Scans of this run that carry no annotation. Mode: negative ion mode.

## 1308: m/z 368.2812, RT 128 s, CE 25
Strong: m/z 164.927 174.956 232.916 338.272 368.280
Medium: m/z 185.863 238.014 300.207

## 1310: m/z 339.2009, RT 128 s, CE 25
Strong: m/z 339.201
Medium: m/z 114.849 115.877 229.156

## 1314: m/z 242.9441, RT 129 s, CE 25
Strong: m/z 146.961 174.956

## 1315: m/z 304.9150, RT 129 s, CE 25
Strong: m/z 174.956
Medium: m/z 146.961
Weak: m/z 304.915

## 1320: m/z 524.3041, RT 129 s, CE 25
Strong: m/z 464.317
Medium: m/z 152.995 224.070 437.269
Weak: m/z 78.958 174.956

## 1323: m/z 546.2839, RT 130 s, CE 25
Strong: m/z 281.249 478.296
Medium: m/z 152.995 196.038 274.905 342.893 546.282
Weak: m/z 91.893 97.101 205.888 358.295 440.005 469.148 500.261

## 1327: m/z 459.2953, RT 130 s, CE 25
Strong: m/z 459.295
Medium: m/z 213.916
Weak: m/z 92.925 119.019 174.955

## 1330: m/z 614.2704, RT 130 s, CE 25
Strong: m/z 112.986 213.820 281.249 301.903 342.894 476.535 478.298 483.258 546.280

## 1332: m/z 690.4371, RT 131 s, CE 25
Strong: m/z 112.985 125.096 201.113 281.250 690.443
Medium: m/z 119.881 201.771 268.048 304.916 369.357

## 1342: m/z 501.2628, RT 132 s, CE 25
Strong: m/z 174.956 433.274
Medium: m/z 110.985 165.213 167.012 213.766 214.087 296.886 409.205 455.194
Weak: m/z 142.863 382.111

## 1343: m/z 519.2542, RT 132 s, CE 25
Strong: m/z 174.956 314.909 324.664 407.255 419.235

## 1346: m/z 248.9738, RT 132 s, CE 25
Strong: m/z 112.985 248.974
Medium: m/z 180.912 180.924
Weak: m/z 180.972

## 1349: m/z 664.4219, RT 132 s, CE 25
Strong: m/z 125.097 201.113 255.234 664.425
Medium: m/z 112.985 214.965 234.174 275.884

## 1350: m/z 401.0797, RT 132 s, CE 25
Strong: m/z 112.985 313.100 331.110 357.090
Medium: m/z 174.956 180.973 248.903 264.875 264.938 307.023 329.268 333.001 386.272 398.918

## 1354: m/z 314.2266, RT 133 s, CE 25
Strong: m/z 150.757 156.250 178.949 183.552 217.902 273.656 285.473

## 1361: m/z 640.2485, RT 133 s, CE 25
Strong: m/z 436.285 504.266
Medium: m/z 112.985 196.039 214.841
Weak: m/z 148.881 170.112 174.957 176.811 191.064 231.804 256.058 375.231 572.243

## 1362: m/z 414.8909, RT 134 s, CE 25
Strong: m/z 278.916 337.288 381.277
Medium: m/z 148.957 214.824 250.921
Weak: m/z 90.014 142.928 280.263 369.278

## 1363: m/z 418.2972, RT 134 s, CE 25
Strong: m/z 180.066 418.301
Medium: m/z 174.955 374.308
Weak: m/z 78.958 112.083 146.962 304.915 319.035

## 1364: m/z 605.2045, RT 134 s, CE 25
Strong: m/z 112.985 194.939 301.906 491.212
Medium: m/z 78.082 116.031 304.916

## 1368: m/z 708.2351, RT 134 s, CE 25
Strong: m/z 112.985 436.284 504.267
Medium: m/z 89.930 214.024 214.171 214.192 304.914 443.223 640.168

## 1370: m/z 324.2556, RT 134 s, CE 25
Strong: m/z 109.016 174.955 181.218 189.007 213.827 213.849

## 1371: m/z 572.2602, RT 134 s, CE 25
Strong: m/z 436.284
Medium: m/z 196.038 307.265 504.259
Weak: m/z 112.985

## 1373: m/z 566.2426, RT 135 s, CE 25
Strong: m/z 164.927 223.965 281.249 506.328 520.237
Medium: m/z 279.991 294.887 436.284 566.243
Weak: m/z 174.956 188.200 224.068 278.914 304.913

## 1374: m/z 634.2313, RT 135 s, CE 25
Strong: m/z 520.238
Medium: m/z 112.985 164.927 174.956 215.047 223.965 294.887 375.229 505.190 566.250 588.228
Weak: m/z 171.103 278.913 279.991

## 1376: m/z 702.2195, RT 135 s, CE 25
Strong: m/z 112.985 174.956 520.237 588.226
Medium: m/z 170.105 190.003 260.879 290.689 375.232 436.286 566.243 656.425

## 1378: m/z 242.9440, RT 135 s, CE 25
Strong: m/z 146.961 174.956

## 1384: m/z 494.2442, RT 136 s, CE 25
Strong: m/z 269.250 436.285 494.241
Medium: m/z 196.038 214.030
Weak: m/z 140.011 174.956 196.056 289.941 425.957 443.044

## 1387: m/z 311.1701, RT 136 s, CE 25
Strong: m/z 174.956
Medium: m/z 146.961 311.170
Weak: m/z 242.944 282.881

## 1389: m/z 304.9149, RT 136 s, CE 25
Strong: m/z 174.956
Medium: m/z 146.961
Weak: m/z 304.915

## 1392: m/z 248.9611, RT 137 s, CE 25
Strong: m/z 112.985
Medium: m/z 180.912 180.924
Weak: m/z 180.973 213.927

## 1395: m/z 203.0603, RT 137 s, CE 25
Strong: m/z 161.013 203.060
Medium: m/z 114.938 118.966 156.999
Weak: m/z 158.997

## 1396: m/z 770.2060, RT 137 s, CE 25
Strong: m/z 112.985 174.956 213.774 520.238 566.250 588.225 634.228
Medium: m/z 88.932 95.038 171.832 206.967 506.110

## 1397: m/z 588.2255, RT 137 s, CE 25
Strong: m/z 164.927 223.965 520.237
Medium: m/z 112.985 190.003 279.992 375.230 436.286
Weak: m/z 108.063 155.840 248.960 250.881 301.946 304.915

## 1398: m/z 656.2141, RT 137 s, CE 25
Strong: m/z 190.004 436.286 520.238 588.228
Medium: m/z 112.985 174.956 277.183 304.915 347.229 348.226 375.232 437.259 438.262 458.907

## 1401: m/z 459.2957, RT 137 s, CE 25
Strong: m/z 459.296
Medium: m/z 174.956 254.919
Weak: m/z 116.032 138.926 214.251 214.274 252.239

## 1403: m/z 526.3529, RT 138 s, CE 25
Strong: m/z 466.332 480.249
Medium: m/z 174.956 213.814 301.903
Weak: m/z 239.237 296.126 375.232

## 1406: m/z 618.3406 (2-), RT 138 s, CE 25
Strong: m/z 112.984 119.235 156.195 166.901 215.204 278.916 287.078 301.950 346.903 414.890 481.357 504.263 797.679 859.463

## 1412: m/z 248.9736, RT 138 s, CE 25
Strong: m/z 112.985 248.974
Medium: m/z 180.912 180.924
Weak: m/z 180.973

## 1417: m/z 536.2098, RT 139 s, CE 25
Strong: m/z 96.889 112.985 216.995 319.828 492.222 508.215

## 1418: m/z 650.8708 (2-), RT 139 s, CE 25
Strong: m/z 174.956 213.876 213.899 242.945 301.902 310.933 378.859 514.833
Medium: m/z 97.074 108.663 130.561 185.964 206.129 293.322

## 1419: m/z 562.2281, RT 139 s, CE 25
Strong: m/z 214.791 436.284 494.240 534.226

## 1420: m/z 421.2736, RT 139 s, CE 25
Strong: m/z 148.956 167.011 216.945 284.932 421.275
Medium: m/z 86.881 100.892 110.985 174.956

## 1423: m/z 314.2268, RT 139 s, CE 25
Strong: m/z 104.940 104.948 170.940 178.949 183.176

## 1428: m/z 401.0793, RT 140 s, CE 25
Strong: m/z 112.985 213.855 213.877 264.939 265.254 313.100 331.110 357.089
Medium: m/z 146.961 150.969 248.909 264.877 331.149 392.020

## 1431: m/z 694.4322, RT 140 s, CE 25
Strong: m/z 171.102 255.235 634.409
Medium: m/z 112.985 151.036 359.821 608.090

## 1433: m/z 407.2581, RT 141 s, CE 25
Strong: m/z 167.011 407.258
Medium: m/z 78.958 110.985 239.239
Weak: m/z 214.167 214.188 288.901 301.907 361.682

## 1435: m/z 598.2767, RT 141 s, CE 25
Strong: m/z 462.301
Medium: m/z 112.985 174.956 196.037 462.370 530.284
Weak: m/z 242.944 524.351

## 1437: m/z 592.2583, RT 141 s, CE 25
Strong: m/z 164.927 223.966 546.253
Medium: m/z 174.957 190.809 250.919 279.991 304.917 307.267 326.031 388.893 534.591 592.256

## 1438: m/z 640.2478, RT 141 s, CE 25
Strong: m/z 436.287 504.271
Medium: m/z 112.985 182.190 262.119 477.200 573.560

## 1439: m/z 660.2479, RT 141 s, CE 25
Strong: m/z 304.916 546.254
Medium: m/z 97.987 112.985 164.928 174.956 190.004 223.964 280.696 281.247 386.420 401.246 423.221 614.242

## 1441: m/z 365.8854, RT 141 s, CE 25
Strong: m/z 94.386 154.633 174.956 200.989 213.609 228.336 235.927

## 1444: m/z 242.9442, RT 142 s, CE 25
Strong: m/z 146.961 174.956

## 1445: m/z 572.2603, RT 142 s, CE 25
Strong: m/z 307.266 436.284
Medium: m/z 78.958 174.956 198.246 232.915 300.903 393.118 504.266

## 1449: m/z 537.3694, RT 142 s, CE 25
Strong: m/z 213.933 477.349
Medium: m/z 82.946 168.043 218.194 309.283 491.213

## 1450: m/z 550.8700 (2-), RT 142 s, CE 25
Strong: m/z 278.915 346.903 490.332 491.336
Medium: m/z 86.392 112.985 140.384 245.662 264.769 278.345 300.573 414.892 830.436 953.057

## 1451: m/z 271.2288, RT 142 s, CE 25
Strong: m/z 96.063 126.904 134.977 138.913 158.928 173.935 186.928 271.229

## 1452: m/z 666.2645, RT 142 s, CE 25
Strong: m/z 462.301
Medium: m/z 112.985 171.798 174.956 196.039 204.074 237.918 323.358 326.090 530.285

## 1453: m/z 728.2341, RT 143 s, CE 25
Strong: m/z 112.986 174.957 190.002 304.915 387.038 546.252 614.237
Medium: m/z 85.091 118.917 166.949 273.344 304.270 455.491

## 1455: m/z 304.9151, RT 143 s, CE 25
Strong: m/z 174.956
Medium: m/z 146.961
Weak: m/z 304.915

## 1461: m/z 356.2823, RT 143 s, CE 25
Strong: m/z 116.035 174.956 288.939 356.281
Medium: m/z 84.940 84.990 105.107 158.978

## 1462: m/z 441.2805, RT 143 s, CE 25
Strong: m/z 174.956 304.915 363.302 407.292
Medium: m/z 146.961 214.747
Weak: m/z 134.052 163.002 415.500

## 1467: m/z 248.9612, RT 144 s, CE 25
Strong: m/z 112.985
Medium: m/z 180.912 180.924
Weak: m/z 180.972 198.924

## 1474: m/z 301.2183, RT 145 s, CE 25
Strong: m/z 164.927
Medium: m/z 136.932 174.955 186.938 301.218
Weak: m/z 78.958 146.961 232.914 254.925

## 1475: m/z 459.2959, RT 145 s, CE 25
Strong: m/z 459.295
Medium: m/z 174.956 241.839 254.917

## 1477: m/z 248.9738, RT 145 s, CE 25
Strong: m/z 112.985 248.974
Medium: m/z 180.912 180.923
Weak: m/z 180.973

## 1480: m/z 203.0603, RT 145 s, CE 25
Strong: m/z 161.013 203.060
Medium: m/z 114.938 118.966 156.999
Weak: m/z 158.998 175.066 201.044

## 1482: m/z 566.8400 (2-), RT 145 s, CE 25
Strong: m/z 174.916 215.380 229.684 281.249 294.886 304.915 356.662 399.323 427.025 435.232 486.674 506.324 507.333 811.105

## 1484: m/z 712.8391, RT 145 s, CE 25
Strong: m/z 301.911 304.915
Medium: m/z 102.956 174.956 256.960 372.902

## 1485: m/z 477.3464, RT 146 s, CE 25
Strong: m/z 168.043 477.347
Medium: m/z 78.958 216.969 278.918 409.273

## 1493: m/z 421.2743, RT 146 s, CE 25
Strong: m/z 148.956 167.011 216.945 284.934 421.273
Medium: m/z 110.985 127.161 174.956 200.034 225.204 244.042 253.257 319.146 321.885

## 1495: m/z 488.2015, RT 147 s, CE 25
Strong: m/z 442.196
Medium: m/z 174.956 216.945 284.932 398.207 424.188 442.262
Weak: m/z 188.953 238.017

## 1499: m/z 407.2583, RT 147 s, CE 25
Strong: m/z 167.011 407.258
Medium: m/z 78.958 110.985 239.238 270.887
Weak: m/z 174.955 214.138 214.159 339.203

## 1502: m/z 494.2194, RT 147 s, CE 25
Strong: m/z 213.864 280.265 358.244 380.224 426.224 448.215
Medium: m/z 174.956 288.147 289.939 301.905 313.740 431.676 436.292 449.502

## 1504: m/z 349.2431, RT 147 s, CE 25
Strong: m/z 349.243
Medium: m/z 213.904 302.936
Weak: m/z 96.959 112.985 174.956 211.212 212.933 320.947

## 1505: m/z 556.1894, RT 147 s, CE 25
Strong: m/z 442.196
Medium: m/z 174.956 216.944 253.790 284.932 301.945 352.708 474.061 510.180

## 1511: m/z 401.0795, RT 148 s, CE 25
Strong: m/z 112.985 313.100 331.109 357.089
Medium: m/z 174.956 248.906 264.873 264.939

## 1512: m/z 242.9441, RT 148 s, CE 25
Strong: m/z 146.961 174.956

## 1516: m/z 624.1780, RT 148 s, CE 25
Strong: m/z 174.955 214.244 214.264 442.195 510.183
Medium: m/z 99.925 266.893 512.081

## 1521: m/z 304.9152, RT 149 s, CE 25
Strong: m/z 174.956
Medium: m/z 146.961
Weak: m/z 304.915

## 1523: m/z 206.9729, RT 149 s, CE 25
Strong: m/z 162.983 206.973
Medium: m/z 118.992

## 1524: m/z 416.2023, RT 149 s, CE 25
Strong: m/z 84.997 91.968 191.131 207.102 280.265 280.921 293.912 358.242 416.203

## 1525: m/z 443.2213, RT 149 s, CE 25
Strong: m/z 102.956 112.985 174.957 213.872 213.896 280.266 306.915 358.244

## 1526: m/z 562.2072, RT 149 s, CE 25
Strong: m/z 100.099 108.860 112.985 143.071 215.142 248.899 380.228 426.223 448.215 492.066

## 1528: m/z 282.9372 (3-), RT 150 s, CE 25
Strong: m/z 146.960 152.978 214.570 214.949
Medium: m/z 214.550 238.451 258.684 277.573 301.948 339.323 400.285 578.252 578.354 651.844

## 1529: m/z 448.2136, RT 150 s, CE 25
Strong: m/z 380.226 448.214
Medium: m/z 102.985 170.973 174.956 175.960 213.815 301.947 402.207
Weak: m/z 355.862 367.936

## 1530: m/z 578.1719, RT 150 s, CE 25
Strong: m/z 442.196 510.185
Medium: m/z 107.033 174.956 304.916 305.919 368.131 507.768

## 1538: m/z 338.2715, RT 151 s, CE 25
Strong: m/z 338.271
Medium: m/z 114.355 201.968 216.311 216.333 235.471

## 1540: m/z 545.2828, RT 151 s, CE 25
Strong: m/z 545.282
Medium: m/z 92.090 202.036 214.830 214.850 226.231 278.915 301.944 399.238 408.875
Weak: m/z 192.778 297.690 354.240

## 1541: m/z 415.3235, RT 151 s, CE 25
Strong: m/z 278.916 415.323
Medium: m/z 148.957 155.958 174.955 217.908 326.340
Weak: m/z 278.883

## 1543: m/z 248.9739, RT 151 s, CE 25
Strong: m/z 112.985 248.974
Medium: m/z 180.912 180.924
Weak: m/z 180.974

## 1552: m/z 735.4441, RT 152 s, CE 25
Strong: m/z 114.037 255.115 539.425 657.464
Medium: m/z 97.966 112.985 155.113 158.028 174.057 174.956 217.909

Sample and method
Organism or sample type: Homo sapiens
Instrument: ABI Sciex 6600 TripleTOF
Run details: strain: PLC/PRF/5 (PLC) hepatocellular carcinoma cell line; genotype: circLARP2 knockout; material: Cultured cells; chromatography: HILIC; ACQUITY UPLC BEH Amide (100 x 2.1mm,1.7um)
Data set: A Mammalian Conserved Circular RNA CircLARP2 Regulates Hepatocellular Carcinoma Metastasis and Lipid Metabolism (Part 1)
